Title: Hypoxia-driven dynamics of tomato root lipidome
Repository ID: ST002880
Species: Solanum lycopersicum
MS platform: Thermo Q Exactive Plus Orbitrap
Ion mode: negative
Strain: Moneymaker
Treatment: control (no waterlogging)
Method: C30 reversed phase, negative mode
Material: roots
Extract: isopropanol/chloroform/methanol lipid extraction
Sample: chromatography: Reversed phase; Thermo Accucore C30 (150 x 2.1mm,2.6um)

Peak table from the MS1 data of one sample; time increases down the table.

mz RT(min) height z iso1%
175.9587 39.06 1.1e5 - -
115.9605 39.17 1.6e5 - -
161.8931 39.17 1.1e5 - -
178.9482 39.17 6.9e4 - -
189.9307 39.20 1.1e5 - -
204.8820 39.22 6.6e4 - -
180.8833 39.25 6.1e4 - -
193.9307 39.28 9.8e4 - -
332.8268 39.28 6.4e4 - -
112.9978 39.35 7.4e4 - -
189.0075 39.38 1.1e5 - -
158.8921 39.38 7.9e4 - -
115.8788 39.41 1.6e5 - -
144.8656 39.41 9.8e4 - -
144.9167 39.46 1.2e5 - -
112.9459 39.51 5.2e4 - -
144.9281 39.54 1.0e5 - -
130.9278 39.59 4.3e5 - -
134.9206 39.62 2.3e5 - -
148.9380 39.62 2.0e5 - -
115.9153 39.62 1.8e5 - -
144.9166 39.62 1.2e5 - -
113.0232 39.64 1.3e5 - -
144.9175 39.64 1.2e5 - -
144.9781 39.67 9.6e4 - -
103.9299 39.67 7.3e4 - -
159.0396 39.67 5.0e4 - -
112.9979 39.69 6.0e4 - -
116.9323 39.72 9.2e4 - -
144.9284 39.74 1.2e5 - -
206.9421 39.74 5.1e4 - -
322.8870 39.77 5.5e4 - -
115.9160 39.79 1.6e5 - -
158.9096 39.79 5.0e4 - -
134.9206 39.82 2.4e5 - -
116.8860 39.82 8.3e4 - -
158.8922 39.82 6.7e4 - -
112.9978 39.87 9.4e4 - -
207.8363 39.87 5.0e4 - -
112.9808 39.87 5.0e4 - -
115.8797 39.90 1.6e5 - -
197.8074 39.90 7.2e4 - -
117.9238 39.92 2.3e5 - -
115.9151 39.92 1.9e5 - -
179.8916 39.92 8.6e4 - -
150.8885 39.92 7.2e4 - -
134.9206 39.95 2.2e5 - -
100.9246 39.98 4.6e5 - -
117.0180 40.03 3.2e5 - -
112.9979 40.03 1.9e5 - -
112.0027 40.03 7.3e4 - -
114.0184 40.03 5.1e4 - -
193.9309 40.05 1.1e5 - -
116.9687 40.05 8.6e4 - -
111.0075 40.05 6.1e4 - -
144.9167 40.08 1.2e5 - -
100.9287 40.10 5.6e4 - -
115.9597 40.15 1.7e5 - -
115.8781 40.18 1.6e5 - -
144.9782 40.20 9.8e4 - -
116.9678 40.20 8.9e4 - -
132.9276 40.20 5.5e4 - -
119.9240 40.23 1.0e5 - -
115.9153 40.25 1.9e5 - -
144.9166 40.25 1.2e5 - -
158.9675 40.28 5.9e4 - -
130.9278 40.30 4.4e5 - -
213.9181 40.32 1.0e5 - -
112.9453 40.35 5.2e4 - -
158.9094 40.35 5.2e4 - -
134.9206 40.45 2.3e5 - -
112.9978 40.53 8.8e4 - -
174.9333 40.53 5.1e4 - -
134.9206 40.58 2.4e5 - -
115.9156 40.60 1.7e5 - -
115.8791 40.60 1.7e5 - -
144.8659 40.60 1.0e5 - -
116.8863 40.60 8.6e4 - -
112.9453 40.60 5.4e4 - -
158.9097 40.60 5.3e4 - -
130.9278 40.74 3.9e5 - -
112.9978 40.77 6.8e4 - -
159.0397 40.77 4.9e4 - -
115.9153 40.79 1.7e5 - -
132.9722 40.82 5.2e4 - -
